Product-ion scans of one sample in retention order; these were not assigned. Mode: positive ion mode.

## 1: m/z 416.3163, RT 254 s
299.140 100
416.317 79
300.140 29
271.145 10
257.119 6
212.128 5
197.108 5
301.144 5
243.200 5
272.144 5
225.100 4
284.112 4
175.037 4
314.918 4
312.920 3
286.117 3
254.143 3
264.042 3
216.009 3
179.069 3
117.056 3
299.212 3

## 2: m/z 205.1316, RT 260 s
205.132 100
178.108 12
98.987 9
151.045 8
200.973 8
93.898 7
159.102 7
187.903 7
163.117 7
79.054 7
95.058 7
131.001 7
163.073 7
148.026 6
89.039 5
202.067 5
162.078 4
167.026 4

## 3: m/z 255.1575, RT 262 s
255.160 100
186.024 21
95.088 21
159.018 20
159.118 20
209.002 20
140.949 19
154.120 19
127.079 17
163.104 17
93.067 16
155.063 16
224.052 16
172.964 15
141.092 15
195.101 13
151.057 13
135.963 12
147.048 12
152.977 12
209.079 11
210.980 11

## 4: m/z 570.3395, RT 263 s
184.072 100
104.108 30
124.998 25
452.258 22
83.021 15
231.986 14
484.332 13
365.264 12
228.905 12
185.109 11
288.135 11
552.313 10
307.082 10
363.920 10
391.156 10
451.016 10
173.139 9
340.213 9
477.125 9
169.019 9
347.033 9
395.146 9

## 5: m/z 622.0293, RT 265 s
622.030 100
540.008 15
311.948 6
309.954 6
285.949 5
248.918 5
476.006 5
413.978 5
184.072 4
535.579 4
287.949 4
476.051 4
265.952 3
605.061 3
290.924 3
289.937 3
237.056 3
256.098 3
565.675 3
372.956 3
253.911 3
352.871 3

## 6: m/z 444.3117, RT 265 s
444.311 100
385.203 29
240.121 18
329.196 16
230.940 14
178.083 14
383.118 14
187.030 13
83.020 12
84.044 12
247.019 12
305.025 12
195.105 12
239.054 12
263.203 12
211.086 12
259.086 12
342.243 12
380.003 12
287.137 11
102.055 11
241.156 11

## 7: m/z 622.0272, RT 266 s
622.031 100
477.991 11
540.011 10
247.933 9
184.072 7
558.019 7
455.988 6
212.914 6
352.021 6
287.949 6
393.967 6
413.971 5
230.929 5
289.947 5
607.526 5
415.960 4
268.991 4
145.837 4
477.827 4
349.969 4
396.234 4
245.931 4

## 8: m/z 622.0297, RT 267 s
622.029 100
540.014 18
254.925 6
274.936 5
270.921 4
288.943 4
415.978 4
245.939 4
457.990 4
371.984 4
393.968 3
270.977 3
329.970 3
290.928 3
558.026 3
225.933 3
165.038 3
344.172 3
415.475 3
186.015 3
226.957 3
287.951 3

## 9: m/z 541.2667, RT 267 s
347.224 100
498.495 43
365.232 37
329.211 36
330.207 22
265.009 18
348.233 18
470.123 16
129.065 14
324.943 14
507.499 14
104.107 13
357.066 13
223.142 13
147.116 12
511.206 12
311.196 11
179.797 11
519.499 11
161.126 11
330.039 11
151.114 10

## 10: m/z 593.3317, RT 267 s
593.331 100
344.177 66
184.074 65
343.164 54
271.142 39
345.178 35
104.105 29
180.105 23
225.140 23
308.954 22
444.164 22
229.155 19
212.820 19
469.254 18
468.249 18
164.072 17
286.162 17
427.662 17
323.219 16
359.849 16
561.519 16
285.924 16

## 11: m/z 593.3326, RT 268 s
593.332 100
344.174 69
343.167 35
184.073 33
345.171 23
469.258 16
104.106 14
271.146 12
156.061 11
402.094 11
151.077 10
501.193 10
505.316 10
314.031 9
255.085 9
288.905 9
413.264 9
423.910 9
123.079 8
136.081 8
345.141 8
133.066 8

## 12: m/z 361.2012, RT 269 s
361.203 100
163.114 24
164.114 18
325.041 15
268.114 15
181.084 13
237.087 13
119.090 11
147.083 11
204.935 11
269.144 10
274.155 10
300.038 10
227.117 10
107.090 9
167.066 9
181.135 9
230.856 9
145.101 9
336.097 9
238.963 9
267.169 9

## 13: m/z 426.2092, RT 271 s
426.213 100
217.034 42
250.178 31
206.148 30
199.021 26
346.075 16
232.170 12
155.108 11
235.051 10
317.199 10
424.116 10
285.111 9
210.181 9
337.214 9
203.026 9
251.138 9
369.988 9
244.028 8
422.943 8
409.197 8
308.955 8
342.039 8

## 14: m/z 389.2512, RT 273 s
389.252 100
205.133 22
150.056 13
274.066 11
311.177 11
279.959 10
387.276 10
287.069 9
302.196 9
320.938 9
346.021 9
77.005 9
318.134 9
115.039 8
299.276 8
91.052 8
263.002 8
348.288 8
367.155 7
214.077 7
295.080 7
211.135 7

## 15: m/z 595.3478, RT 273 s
184.074 100
595.353 77
592.318 48
593.323 46
470.268 44
346.186 33
574.308 33
471.263 32
299.140 29
104.106 29
345.186 28
408.485 27
519.047 21
556.313 21
281.887 21
211.069 19
545.207 19
205.069 18
169.050 17
226.955 17
571.280 17
198.120 16

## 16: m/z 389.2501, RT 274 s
389.251 100
97.026 14
200.924 13
234.108 13
310.136 12
285.040 11
229.197 11
255.154 11
218.119 10
275.079 10
227.141 10
241.160 9
157.058 9
243.052 9
303.149 9
308.073 9
158.061 9
315.656 9
155.000 8
172.940 8
131.931 8
218.943 8

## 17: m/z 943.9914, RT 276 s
943.994 100
138.054 18
611.027 17
277.138 16
355.030 15
344.176 15
204.090 14
388.780 14
638.560 14
760.801 14
626.686 14
468.758 13
599.037 13
657.682 13
410.974 13
505.222 13
320.113 13
429.042 13
459.067 13
503.231 13
529.108 13
157.093 12

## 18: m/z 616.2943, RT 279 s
518.328 100
480.214 42
184.081 34
519.255 25
287.946 24
616.297 24
104.105 22
254.924 22
487.935 21
587.857 20
196.952 18
471.167 17
209.107 17
309.948 17
311.951 17
520.577 17
614.301 16
102.055 16
300.996 16
377.903 16
479.204 15
543.497 15

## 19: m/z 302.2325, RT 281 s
302.234 100
85.027 72
243.158 22
121.099 13
300.182 12
125.058 11
97.064 10
227.127 9
175.070 8
144.100 8
195.137 8
131.087 8
269.102 8
193.109 8
178.963 7
134.014 7
224.903 7
199.175 7
216.777 7
289.055 7
300.150 7
107.083 6

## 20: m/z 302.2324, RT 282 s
302.235 100
243.159 38
85.029 25
249.036 20
205.196 15
191.112 15
227.115 14
122.074 12
166.086 12
101.996 12
213.108 11
243.077 11
143.974 11
259.084 11
285.946 11
80.060 10
223.010 10
199.007 10
87.060 10
271.185 9
126.032 9
188.156 9

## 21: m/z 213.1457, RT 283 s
213.145 100
131.930 21
183.160 15
84.958 15
153.068 15
157.040 15
155.065 14
181.092 13
130.932 13
193.090 13
139.112 12
123.081 11
125.984 10
171.994 10
137.128 10
139.007 9
194.141 9
194.166 9
136.077 9
162.008 9
144.997 8
149.938 8

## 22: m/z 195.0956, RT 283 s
138.056 100
135.048 73
170.945 37
94.065 35
154.127 35
132.027 34
89.062 33
161.995 33
125.083 31
139.068 31
154.057 31
166.018 31
159.057 31
190.993 31
107.048 28
136.123 28
153.022 27
84.084 26
125.058 26
170.989 26
81.069 26
177.130 24

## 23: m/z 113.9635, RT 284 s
113.963 100
100.944 33
94.023 26
97.995 20
90.948 19
108.957 13

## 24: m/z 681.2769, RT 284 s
299.143 100
429.163 35
300.142 22
330.964 15
164.919 15
301.155 12
430.169 12
540.520 12
236.836 11
432.164 11
152.076 10
211.008 10
323.144 10
210.118 10
300.916 10
183.104 9
266.140 9
217.127 9
268.120 9
504.281 9
83.015 9
315.094 9

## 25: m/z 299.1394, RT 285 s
299.141 100
215.034 19
249.116 15
151.075 14
207.068 12
225.102 12
95.092 12
233.051 12
275.061 12
225.070 12
183.097 11
173.134 11
282.113 11
271.145 11
229.981 10
294.979 10
275.111 10
283.109 10
186.110 9
230.078 9
127.073 9
193.066 9

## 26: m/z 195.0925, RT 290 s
135.044 100
138.063 68
165.091 68
123.079 62
141.025 56
99.082 46
139.005 44
121.066 39
131.081 39
137.099 38
180.037 37
134.103 36
98.985 33
177.002 30
107.049 26
182.020 24
139.078 23
83.084 22
190.996 22
125.059 19
135.118 18

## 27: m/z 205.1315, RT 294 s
205.133 100
178.119 48
163.116 31
179.122 21
196.129 16
181.092 11
164.113 10
108.026 9
133.096 9
87.044 8
193.084 7
162.961 7
174.077 7
180.970 6
182.977 3
143.995 3

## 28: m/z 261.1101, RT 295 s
261.112 100
148.065 22
219.116 18
212.957 15
195.018 13
207.020 11
146.961 10
82.944 10
144.988 10
129.991 10
183.113 10
145.062 9
179.143 8
169.993 8
202.112 7
225.151 7
230.867 6

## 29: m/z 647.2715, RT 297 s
299.139 100
647.271 99
313.116 54
629.276 41
327.132 34
241.094 33
254.101 26
253.095 25
271.104 24
330.160 21
555.058 20
644.319 19
287.145 18
590.468 18
129.105 18
281.116 18
334.165 16
271.050 16
432.292 16
321.151 15
434.958 15
240.082 15

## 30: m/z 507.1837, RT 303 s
443.144 100
505.204 73
425.126 65
327.166 42
154.931 41
330.165 38
343.131 36
444.143 35
136.922 30
172.944 28
177.953 25
484.173 25
326.696 24
328.159 23
423.090 23
299.144 21
138.131 19
113.962 18
225.015 18
464.122 17
160.121 16
442.001 16

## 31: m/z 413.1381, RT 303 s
142.940 100
160.949 20
253.193 12
351.163 11
352.167 10
213.170 9
263.166 9
413.141 8
255.201 8
338.207 8
107.045 7
357.238 7
209.111 7
212.156 7
223.100 7
135.116 6
153.058 6
198.140 6
371.052 6
254.194 6
411.197 6
97.063 6

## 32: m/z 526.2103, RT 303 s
443.141 100
136.920 29
502.178 26
425.131 19
484.154 14
345.167 14
213.969 13
309.251 12
327.165 12
467.142 11
407.116 11
466.153 11
373.235 10
194.925 10
149.022 10
286.186 10
214.965 10
265.105 10
341.141 10
422.881 10
235.916 9
102.089 9

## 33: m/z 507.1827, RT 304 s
443.140 100
425.127 24
343.143 24
154.931 19
271.207 18
261.105 17
505.212 14
444.143 13
214.985 12
503.179 12
332.157 12
194.997 11
329.171 11
192.094 11
502.180 11
234.954 10
229.944 10
364.186 10
190.951 10
488.163 10
270.201 10
458.008 10

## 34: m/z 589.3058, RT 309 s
184.073 100
297.124 66
464.213 54
104.107 51
589.305 49
574.310 31
299.144 30
300.134 22
185.083 20
466.235 20
264.279 19
465.211 19
445.906 16
586.274 16
253.109 15
289.217 15
569.257 15
544.189 15
322.928 14
283.137 14
297.215 14
241.110 14

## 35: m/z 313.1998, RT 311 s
313.200 100
85.027 21
184.072 19
173.065 15
252.988 11
222.131 10
199.038 10
256.143 10
210.109 10
247.081 10
257.232 10
215.120 10
269.126 10
286.167 10
159.020 9
192.841 9
105.071 9
292.720 9
271.160 9
166.072 8
135.114 8
268.268 8

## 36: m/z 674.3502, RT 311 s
482.292 100
126.021 66
498.323 36
464.285 31
499.322 28
330.184 26
483.301 25
86.099 23
214.891 22
465.285 21
113.929 20
515.020 19
196.135 19
159.119 18
372.028 18
389.003 18
175.132 18
529.052 18
184.083 17
109.031 17
484.966 17
81.070 16

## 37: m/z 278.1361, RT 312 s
278.137 100
197.101 12
165.972 11
142.000 11
203.174 10
115.076 9
121.053 9
146.069 9
243.116 9
121.101 9
156.090 8
161.013 8
203.100 6
136.111 6
219.211 5
253.982 4
269.009 4

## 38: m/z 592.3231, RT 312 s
184.074 100
329.184 24
590.290 23
124.999 23
299.140 22
331.902 19
166.064 17
574.328 16
467.235 15
104.103 15
466.228 14
129.071 14
458.901 14
287.198 13
352.116 13
507.003 13
256.103 13
381.323 13
163.073 12
235.122 12
244.971 12
203.082 12

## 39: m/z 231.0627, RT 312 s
231.061 100
189.966 11
84.957 11
97.990 10
188.924 10
98.987 7
149.134 7
146.967 7
162.963 7
167.083 7
179.018 6
178.980 6
134.969 5
144.992 5
187.147 5
147.929 5
189.029 5
104.077 5
189.009 5

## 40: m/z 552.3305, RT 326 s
184.072 100
552.325 79
104.108 18
166.064 13
339.974 9
534.318 9
459.270 8
413.141 8
152.980 8
470.988 8
229.924 7
409.198 7
109.108 7
125.001 7
535.301 7
194.877 7
434.233 7
507.495 7
527.132 7
476.870 7
185.075 7
288.139 7

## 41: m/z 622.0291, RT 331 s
622.026 100
432.310 48
414.300 26
269.935 22
540.008 18
450.325 15
173.135 11
321.258 8
339.265 8
184.070 7
243.943 7
246.921 6
158.081 6
559.025 6
590.331 6
212.155 6
455.983 5
272.936 5
227.930 5
451.319 5
228.908 4
267.947 4

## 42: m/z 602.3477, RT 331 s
184.074 100
566.321 45
104.107 36
299.135 33
582.310 18
600.329 16
567.330 15
125.000 14
599.245 13
585.339 12
583.322 11
211.082 10
297.123 10
584.312 10
221.128 9
416.218 8
123.078 8
284.897 8
564.299 8
303.143 8
86.098 8
327.105 8

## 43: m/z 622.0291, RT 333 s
622.031 100
540.003 11
184.072 7
245.936 6
167.939 6
203.989 6
339.268 5
618.467 4
212.911 4
270.923 4
557.998 4
399.004 4
605.870 4
414.294 3
333.965 3
521.064 3
213.090 3
267.944 3
269.932 3
321.256 3
393.958 3
432.320 3

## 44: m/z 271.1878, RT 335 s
271.187 100
164.062 20
207.032 16
265.094 15
124.991 13
111.115 12
123.119 12
257.135 11
77.005 9
130.891 9
136.988 9
183.981 9
242.183 9
253.056 8
146.955 8
185.016 7
255.856 6
254.182 6

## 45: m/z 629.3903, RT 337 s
399.325 100
417.336 79
381.313 77
418.346 59
382.321 37
576.365 28
255.210 23
400.327 19
184.077 19
575.369 18
363.299 18
254.207 17
427.153 17
135.116 17
199.151 16
364.311 16
625.021 15
204.101 15
201.164 14
399.246 14
241.197 14
145.102 13

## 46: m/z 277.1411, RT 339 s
277.143 100
259.076 15
95.049 11
122.069 10
250.074 9
123.083 9
91.054 9
134.103 9
219.056 9
201.040 8
227.137 7
152.024 7
177.956 6
123.937 6
185.099 6
182.029 5
272.090 5
185.053 4

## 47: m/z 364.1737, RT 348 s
364.174 100
121.065 11
307.124 9
180.959 9
177.962 9
128.062 8
133.092 7
304.145 7
348.669 7
219.087 7
143.083 7
231.087 7
285.044 7
233.189 7
347.223 7
130.891 6
213.090 6
349.263 6
99.078 6
222.856 6
86.095 6
107.086 6

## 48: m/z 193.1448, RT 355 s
83.073 100
139.015 31
82.067 29
138.125 26
170.047 23
84.080 20
170.091 20
130.009 18
140.031 16
156.034 16
149.025 15
111.999 13
117.013 12
144.033 12
179.058 12
107.050 11
187.031 10
146.063 10
193.146 10
151.023 9
152.033 9
168.044 9

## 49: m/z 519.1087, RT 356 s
333.044 100
315.029 61
269.033 55
346.233 52
301.135 37
184.075 31
207.032 28
229.126 27
346.199 25
110.073 24
189.031 24
356.023 24
80.053 23
335.039 23
245.075 23
113.061 22
270.026 20
243.050 20
442.670 19
287.275 17
359.907 17
388.818 17

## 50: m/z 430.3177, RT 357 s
430.313 100
245.077 18
85.030 14
251.099 13
272.217 11
339.221 10
176.148 9
220.992 9
246.068 9
127.056 9
301.095 8
321.187 8
367.299 8
231.987 8
335.671 8
147.113 8
223.043 8
139.074 8
213.099 8
375.264 8
403.091 8
373.249 7

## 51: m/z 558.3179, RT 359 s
558.315 100
146.979 41
375.250 26
540.303 25
104.108 24
184.072 23
125.000 19
500.249 17
497.260 12
376.244 11
337.116 11
555.812 10
370.971 9
524.286 8
555.288 8
499.240 8
86.098 7
176.156 7
298.727 7
299.012 7
491.223 7
163.078 7

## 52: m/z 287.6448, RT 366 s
184.072 100
112.990 68
86.097 59
240.100 47
258.039 44
198.967 43
279.144 41
256.001 37
104.108 30
221.128 28
185.953 27
186.031 27
216.968 27
145.104 25
253.065 24
95.089 23
117.070 23
178.078 23
156.145 21
178.059 21
276.110 20
279.123 20

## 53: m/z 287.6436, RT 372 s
139.036 100
107.086 91
198.970 88
180.957 83
184.076 78
86.097 74
163.001 74
245.069 74
278.113 72
105.107 71
151.921 71
279.287 68
93.068 66
177.165 66
275.104 66
154.939 63
81.070 62
133.099 62
136.929 62
254.987 62
164.155 60
250.089 60

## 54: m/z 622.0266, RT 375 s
622.028 100
248.915 10
267.935 9
285.223 7
353.293 5
122.100 5
212.914 5
243.938 5
245.937 5
227.928 4
393.972 4
477.991 4
145.096 4
413.966 4
244.983 4
331.949 4
123.995 4
373.969 4
146.979 4
415.963 4
455.992 4
427.282 4

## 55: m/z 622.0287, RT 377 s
622.031 100
289.941 12
477.999 9
558.028 9
285.218 8
359.256 8
274.942 7
413.975 7
299.110 6
227.931 6
539.999 6
475.992 6
228.910 6
594.523 5
243.939 5
459.097 5
104.106 5
245.939 5
455.992 5
531.129 5
243.205 5
267.930 5

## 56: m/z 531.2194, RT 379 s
531.219 100
355.186 24
184.073 20
309.185 12
104.108 9
356.192 5
373.204 4
372.149 3
518.347 3
485.215 3
135.118 3
360.659 2
306.902 2
417.183 2
205.128 2
264.133 2
215.138 2
175.148 2
217.068 2
258.104 2
288.202 2
313.142 2

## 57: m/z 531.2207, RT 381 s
531.220 100
184.073 35
355.186 24
104.106 13
356.190 9
309.182 7
485.218 7
417.187 6
310.188 5
287.198 5
357.192 4
125.001 3
528.392 3
505.211 3
217.122 2
465.255 2
251.110 2
409.239 2
440.191 2
394.193 2
127.045 2
191.103 2

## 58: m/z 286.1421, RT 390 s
201.056 100
286.143 34
245.079 33
105.067 14
151.104 14
125.057 13
115.075 13
174.948 13
207.173 13
247.144 12
177.002 12
201.023 12
159.047 12
204.870 12
225.120 11
269.200 11
199.028 11
239.170 10
206.044 9
143.047 8
169.040 8
228.860 8

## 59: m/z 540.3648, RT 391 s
184.074 100
104.108 57
86.095 12
124.999 8
538.356 6
105.108 6
522.359 5
337.202 5
94.063 4
185.074 4
377.052 4
310.136 4
251.091 3
153.085 3
280.122 3
293.056 3
313.147 3
329.196 3
265.255 3
282.287 3
357.905 3
365.185 3

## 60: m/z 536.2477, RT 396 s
536.242 100
476.224 83
534.321 76
184.073 73
104.108 37
125.000 22
214.164 18
416.201 18
356.195 14
196.942 14
109.101 12
132.089 11
219.104 11
518.328 10
519.348 10
207.137 10
297.167 10
259.149 9
245.082 9
272.037 9
250.944 9
159.119 9

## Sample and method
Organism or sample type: Homo sapiens
Instrument: maXis 4G
Preparation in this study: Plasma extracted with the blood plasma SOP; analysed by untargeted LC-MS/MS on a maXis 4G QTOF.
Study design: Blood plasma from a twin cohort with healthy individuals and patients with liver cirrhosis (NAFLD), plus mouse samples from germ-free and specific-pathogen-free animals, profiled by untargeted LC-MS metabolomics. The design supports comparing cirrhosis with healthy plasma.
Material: blood plasma
Clinical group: healthy
Project: Nobel twin study blood plasma
Tags: blood, serum, twins, NAFLD, Cirrhosis
Accession: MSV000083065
